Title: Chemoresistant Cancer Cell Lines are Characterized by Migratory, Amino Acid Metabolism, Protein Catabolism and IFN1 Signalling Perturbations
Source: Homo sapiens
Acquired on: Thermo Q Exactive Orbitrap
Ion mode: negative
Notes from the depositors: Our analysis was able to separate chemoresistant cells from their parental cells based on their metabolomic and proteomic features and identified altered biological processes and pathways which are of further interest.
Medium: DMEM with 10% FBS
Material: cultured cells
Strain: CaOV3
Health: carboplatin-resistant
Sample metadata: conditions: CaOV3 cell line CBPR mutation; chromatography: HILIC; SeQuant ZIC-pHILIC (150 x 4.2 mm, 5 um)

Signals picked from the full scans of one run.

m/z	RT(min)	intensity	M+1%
174.8283	14.74	4.9e6	-
443.9749	14.74	1.6e6	-
244.0588	14.74	1.6e6	-
445.9724	14.74	1.6e6	-
176.8257	14.74	1.2e6	-
332.8773	14.74	1.1e6	-
319.8761	14.74	1.0e6	-
463.8921	14.74	8.8e5	-
670.7544	14.76	1.4e6	-
438.8422	14.76	1.3e6	-
662.7409	14.76	1.2e6	-
488.3080	14.76	9.9e5	-
430.8159	14.76	7.9e5	-
564.7899	14.77	4.1e6	-
464.8016	14.77	1.0e6	-
571.9213	14.77	7.4e5	-
712.7449	14.77	6.4e5	-
350.0218	14.77	6.1e5	-
330.8799	14.79	3.0e6	-
487.3050	14.79	2.4e6	37
381.8413	14.79	1.6e6	-
463.8026	14.79	1.1e6	-
406.8426	14.79	1.1e6	-
373.8567	14.79	1.1e6	-
434.8242	14.79	9.6e5	-
664.7394	14.79	9.0e5	-
402.8348	14.79	8.9e5	-
435.8226	14.79	8.6e5	-
329.8581	14.79	8.2e5	-
377.8347	14.79	7.8e5	-
501.9334	14.79	7.2e5	-
320.8750	14.79	7.2e5	-
369.8885	14.79	7.1e5	-
488.8395	14.79	6.3e5	-
518.7818	14.80	3.1e6	-
460.8224	14.80	2.9e6	-
220.9184	14.80	2.9e6	-
604.7812	14.80	2.4e6	-
382.8401	14.80	1.7e6	-
566.7886	14.80	1.5e6	-
222.9156	14.80	1.0e6	-
730.7104	14.80	9.2e5	-
517.7847	14.80	8.8e5	-
460.7941	14.80	7.3e5	-
357.8386	14.80	6.9e5	-
713.4737	14.80	6.8e5	-
354.8589	14.82	4.8e6	-
556.7757	14.82	2.2e6	-
614.7356	14.82	1.7e6	-
682.7051	14.82	1.7e6	-
114.9361	14.82	1.5e6	-
431.8147	14.82	1.3e6	-
616.7321	14.82	1.3e6	-
728.7130	14.82	1.3e6	-
328.8594	14.82	9.3e5	-
437.7906	14.82	8.6e5	-
417.7941	14.82	7.6e5	-
455.8176	14.82	7.4e5	-
740.6648	14.82	6.9e5	-
472.8208	14.82	6.9e5	-
440.7988	14.84	1.5e6	-
435.8588	14.84	1.4e6	-
411.8202	14.84	1.4e6	-
323.8815	14.84	1.3e6	-
416.7957	14.84	1.1e6	-
566.7291	14.84	9.4e5	-
498.7584	14.84	9.3e5	-
488.8046	14.84	9.3e5	-
499.7561	14.84	8.9e5	-
606.7809	14.84	8.3e5	-
461.7942	14.84	8.2e5	-
116.9343	14.84	8.0e5	-
513.7755	14.84	7.9e5	-
674.6919	14.84	7.8e5	-
554.7593	14.84	7.1e5	-
116.9513	14.84	6.7e5	-
575.7427	14.84	5.8e5	-
469.7791	14.85	1.3e6	-
441.7975	14.85	1.1e6	-
474.7540	14.85	9.4e5	-
436.7920	14.85	9.0e5	-
439.8002	14.85	9.0e5	-
358.8373	14.85	8.5e5	-
490.7717	14.85	7.1e5	-
489.7726	14.85	7.0e5	-
522.7594	14.85	6.9e5	-
423.7699	14.85	6.8e5	-
722.6943	14.85	6.4e5	-
446.7981	14.85	6.0e5	-
454.8157	14.87	1.0e6	-
383.8097	14.87	8.8e5	-
386.8181	14.87	7.6e5	-
692.6581	14.87	7.3e5	-
466.7656	14.87	7.2e5	-
208.9209	14.87	6.0e5	-
471.7753	14.87	5.7e5	-
622.7482	14.88	2.4e6	-
407.8125	14.88	9.8e5	-
388.8150	14.88	8.7e5	-
423.8351	14.88	7.7e5	-
475.7533	14.88	7.7e5	-
378.8334	14.88	7.0e5	-
265.9213	14.88	6.9e5	-
157.9601	14.90	2.5e6	-
329.8959	14.90	2.3e6	-
223.9318	14.90	2.2e6	-
496.8008	14.90	1.9e6	-
421.7735	14.90	9.4e5	-
197.9081	14.90	7.8e5	-
387.8547	14.90	7.7e5	-
384.8084	14.90	7.3e5	-
477.8497	14.90	7.2e5	-
225.9287	14.90	6.8e5	-
646.6487	14.90	6.7e5	-
238.9031	14.90	6.5e5	-
215.0494	14.91	1.3e6	-
367.1051	14.91	1.0e6	-
578.7393	14.91	9.8e5	-
159.9571	14.91	9.6e5	-
465.7693	14.91	8.8e5	-
304.9397	14.91	7.2e5	-
495.7485	14.91	7.0e5	-
447.7724	14.91	6.7e5	-
263.9243	14.93	2.1e6	-
624.7459	14.93	1.4e6	-
281.8904	14.93	1.1e6	-
470.7198	14.93	7.2e5	-
104.9537	14.93	6.8e5	-
506.7944	14.93	6.6e5	-
424.8719	14.93	6.0e5	-
117.9676	14.94	1.9e6	-
176.9933	14.94	1.4e6	-
418.9648	14.94	1.1e6	-
331.8932	14.94	7.4e5	-
520.9128	14.94	7.4e5	-
354.9275	14.94	7.1e5	-
272.9925	14.94	6.4e5	-
215.0603	14.94	6.3e5	-
536.8064	14.94	6.2e5	-
370.9588	14.96	1.8e6	-
215.0543	14.96	1.6e6	-
532.8617	14.96	7.4e5	-
544.8103	14.96	7.3e5	-
430.9150	14.96	7.1e5	-
450.7524	14.96	6.6e5	-
518.8494	14.96	6.2e5	-
364.9620	14.96	6.0e5	-
321.8828	14.97	9.5e5	-
542.8937	14.97	8.6e5	-
155.0115	14.97	8.3e5	-
256.8678	14.97	7.8e5	-
530.8676	14.97	7.5e5	-
239.0116	14.97	7.1e5	-
440.9729	14.97	6.1e5	-
540.8239	14.97	6.0e5	-
116.9723	14.99	3.8e6	-
237.0146	14.99	2.3e6	-
388.9240	14.99	2.3e6	-
102.9566	14.99	2.0e6	-
424.9013	14.99	1.6e6	-
324.9503	14.99	1.4e6	-
266.9921	14.99	1.3e6	-
220.9572	14.99	1.2e6	-
236.9052	14.99	1.1e6	-
426.8984	14.99	1.1e6	-
494.8891	14.99	1.1e6	-
254.8715	14.99	1.0e6	-
552.8479	14.99	9.0e5	-
482.8648	14.99	7.8e5	-
496.8840	14.99	7.3e5	-
484.7238	14.99	6.9e5	-
434.8576	14.99	6.9e5	-
366.9417	14.99	6.5e5	-
198.9753	14.99	5.9e5	-
648.7807	14.99	5.9e5	-
330.9660	15.00	3.8e6	-
264.9946	15.00	3.6e6	-
196.0226	15.00	3.6e6	-
284.9582	15.00	2.7e6	-
340.9184	15.00	2.4e6	-
313.0004	15.00	2.1e6	-
378.9720	15.00	2.0e6	-
128.9723	15.00	1.6e6	-
448.8798	15.00	1.6e6	-
446.8831	15.00	1.4e6	-
356.9899	15.00	1.3e6	-
231.9993	15.00	1.2e6	-
118.9693	15.00	1.1e6	-
130.0508	15.00	1.1e6	-
261.1374	15.00	8.5e5	-
380.8904	15.00	7.1e5	-
316.9553	15.00	6.9e5	-
272.7950	15.00	6.8e5	-
119.9646	15.00	6.7e5	-
568.9195	15.00	6.6e5	-
301.9869	15.00	6.1e5	-
325.1249	15.02	4.5e6	14
262.9760	15.02	2.8e6	-
322.9535	15.02	2.7e6	-
320.9343	15.02	2.0e6	-
